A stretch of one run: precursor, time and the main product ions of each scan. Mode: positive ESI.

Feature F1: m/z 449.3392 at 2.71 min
mz,intensity
59.0627,365
88.1119,15
331.2465,23
348.2161,20
348.2332,52
367.3426,25
389.2086,89
405.3235,19
408.2442,54
414.2903,59
431.1171,20
431.3853,27
432.3812,20
449.3426,999

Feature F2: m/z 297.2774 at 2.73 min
mz,intensity
67.0541,14
121.0293,56
122.0293,16
149.0223,999
150.0252,966
205.0858,74
206.0856,247
256.2570,20
256.2732,29
279.1642,19
279.2744,28
280.1611,332
280.2658,27
281.0533,27

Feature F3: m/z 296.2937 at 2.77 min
mz,intensity
121.0274,26
149.0231,999
205.0857,166
279.1589,209
296.2940,232

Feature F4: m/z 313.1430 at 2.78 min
mz,intensity
57.0744,39
81.0705,47
91.0545,733
121.0256,57
121.1005,26
135.1199,27
149.0235,999
181.0956,32
201.1941,27
205.0837,239
295.1542,32
295.3264,32
296.1990,24
313.1474,605

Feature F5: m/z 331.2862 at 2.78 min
mz,intensity
91.0558,391
92.0572,165
98.9849,308
149.0238,464
150.0241,211
176.9902,382
239.2341,160
282.2512,193
296.2711,355
313.2791,711
313.3279,162
313.3612,162
314.1457,999
331.2833,397

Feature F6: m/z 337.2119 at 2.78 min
mz,intensity
59.0629,999
123.1123,11
216.9469,14
279.0958,57
292.2744,12
319.3007,16
337.2138,714

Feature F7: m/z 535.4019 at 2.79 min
mz,intensity
89.0627,30
133.0827,73
199.1214,18
221.1388,19
243.1450,15
256.2984,285
257.3007,213
265.1601,23
394.3396,75
406.2453,24
518.3544,64
526.8853,242
527.4076,14
535.3991,999

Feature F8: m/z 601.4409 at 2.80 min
mz,intensity
89.0630,63
133.0886,116
177.1120,29
221.1384,50
313.3181,60
472.3052,24
505.3007,25
540.1973,65
541.2349,169
543.2557,52
584.4143,81
592.9254,150
592.9501,27
601.4387,999

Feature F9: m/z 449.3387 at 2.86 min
mz,intensity
59.0634,374
171.1473,60
256.2903,9
414.3562,12
432.3127,24
449.3413,999

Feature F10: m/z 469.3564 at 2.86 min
mz,intensity
133.0871,116
295.3203,379
296.3170,86
297.3286,249
313.3292,100
340.2083,104
395.2933,75
426.2980,241
426.3364,78
451.3263,373
451.3525,173
452.3040,107
452.3461,134
460.8527,999

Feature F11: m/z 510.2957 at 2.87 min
mz,intensity
104.1067,52
124.9373,15
124.9988,17
167.9795,54
184.0722,111
240.0966,9
256.2963,21
449.2416,290
467.2653,20
492.3477,51
510.2976,999

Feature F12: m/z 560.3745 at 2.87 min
mz,intensity
104.1083,50
109.0997,7
146.9888,23
256.2948,45
282.2839,28
282.3134,244
355.3172,41
355.3329,14
419.3488,54
501.2968,326
519.2388,38
543.3168,6
543.3975,11
560.3735,999

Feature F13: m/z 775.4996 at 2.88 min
mz,intensity
121.0683,36
133.0972,14
247.2028,20
247.2172,13
291.2386,78
703.8939,55
715.4335,22
766.9802,930
767.4742,57
775.4959,999

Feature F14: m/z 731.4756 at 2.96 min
mz,intensity
213.0538,23
247.2024,18
256.2995,22
291.2256,34
602.2785,24
658.3550,18
659.8741,17
659.8999,21
714.4113,41
714.4315,20
722.9637,868
723.4642,67
729.3718,33
731.4740,999

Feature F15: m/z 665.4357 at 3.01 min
mz,intensity
165.0917,20
247.2072,28
256.3032,32
257.3007,24
279.1576,15
291.2320,55
301.0976,16
521.2639,20
593.8440,44
615.2804,17
656.9199,900
657.4239,57
663.3123,20
665.4343,999

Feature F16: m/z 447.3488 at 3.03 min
mz,intensity
89.0612,61
124.0849,34
133.0881,75
177.1080,49
256.2995,148
318.1889,132
326.7433,45
338.3032,34
415.2553,75
430.3086,38
430.3329,57
438.8223,157
438.8390,512
447.3524,999

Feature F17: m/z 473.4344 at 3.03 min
mz,intensity
59.0617,75
88.0782,15
88.1125,581
413.2776,22
473.4299,999

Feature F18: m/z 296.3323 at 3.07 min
mz,intensity
121.0280,32
149.0229,999
205.0856,168
279.1581,227
296.3317,342

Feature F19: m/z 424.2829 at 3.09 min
mz,intensity
59.0645,47
88.1141,58
237.1440,133
239.1487,142
306.3102,48
309.2091,83
366.3406,132
383.2331,63
389.2947,83
389.3562,75
407.3406,184
407.3627,54
422.2688,70
424.2815,999

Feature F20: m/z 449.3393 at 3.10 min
mz,intensity
59.0623,281
88.1107,8
104.9981,7
137.0186,9
171.1516,12
315.2293,33
367.2817,322
368.3548,11
386.3529,6
389.2672,79
414.3423,22
431.3165,5
431.3430,9
449.3375,999

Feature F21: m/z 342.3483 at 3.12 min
mz,intensity
59.0616,23
72.0827,16
296.3003,11
301.1407,999
324.3628,305
325.3118,51
325.3479,13

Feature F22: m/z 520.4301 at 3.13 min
mz,intensity
88.1159,11
133.0855,12
238.1647,11
242.2832,999
256.3015,16
309.2788,325
443.3267,22
476.3875,148
502.3731,19
503.3199,23
503.3905,98

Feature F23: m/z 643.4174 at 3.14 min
mz,intensity
121.0666,26
165.0893,33
169.0227,28
175.0990,29
247.2058,47
291.2306,59
365.1335,42
365.1486,37
563.3076,40
571.8312,44
583.2215,32
634.9045,867
635.4058,51
643.4173,999

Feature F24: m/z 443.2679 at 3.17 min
mz,intensity
309.2089,853
323.2267,200
324.2301,16
327.2138,9
341.2339,15
353.2378,15
383.2484,174
425.3864,19
443.2668,999

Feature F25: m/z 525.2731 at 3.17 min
mz,intensity
59.0645,17
180.9744,18
184.0765,12
213.0067,46
256.3076,58
329.3100,33
391.2030,49
391.2270,147
391.2581,18
405.2366,230
465.2482,999
508.4355,31
525.2752,626

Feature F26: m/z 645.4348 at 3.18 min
mz,intensity
300.1876,13
301.0847,15
301.1406,999
367.2816,133
645.4323,212

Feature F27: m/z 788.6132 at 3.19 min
mz,intensity
309.2120,344
310.2194,187
383.2525,137
384.2514,95
401.2576,46
402.2580,64
443.2704,811
444.2713,999
603.5315,562
654.5136,173
727.5415,105
728.5416,602
771.5675,97
771.6224,48

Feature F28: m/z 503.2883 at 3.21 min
mz,intensity
309.2109,437
323.2250,215
383.2491,193
383.2838,28
443.2184,11
443.2707,999
444.2716,27
486.3507,12

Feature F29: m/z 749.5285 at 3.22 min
mz,intensity
191.1365,26
391.2140,36
405.2310,29
465.2524,161
615.4448,45
615.4726,85
629.4688,24
640.3430,17
642.3500,20
689.5052,533
696.4042,101
698.4257,49
714.4129,44
749.5324,999

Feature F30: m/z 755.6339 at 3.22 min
mz,intensity
59.0614,74
329.2394,66
329.2545,20
367.2861,19
411.2386,79
411.2498,61
411.2732,5
425.2542,10
695.4240,26
695.5082,33
695.5380,13
755.6312,999

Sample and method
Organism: Mus musculus
Study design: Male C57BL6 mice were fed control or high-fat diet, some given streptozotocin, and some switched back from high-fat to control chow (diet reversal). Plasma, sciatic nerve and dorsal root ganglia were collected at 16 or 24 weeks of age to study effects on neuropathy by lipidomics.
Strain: C57BL/6
Material: dorsal root ganglia
Time: 16 weeks of age
Treatment: high-fat diet
Data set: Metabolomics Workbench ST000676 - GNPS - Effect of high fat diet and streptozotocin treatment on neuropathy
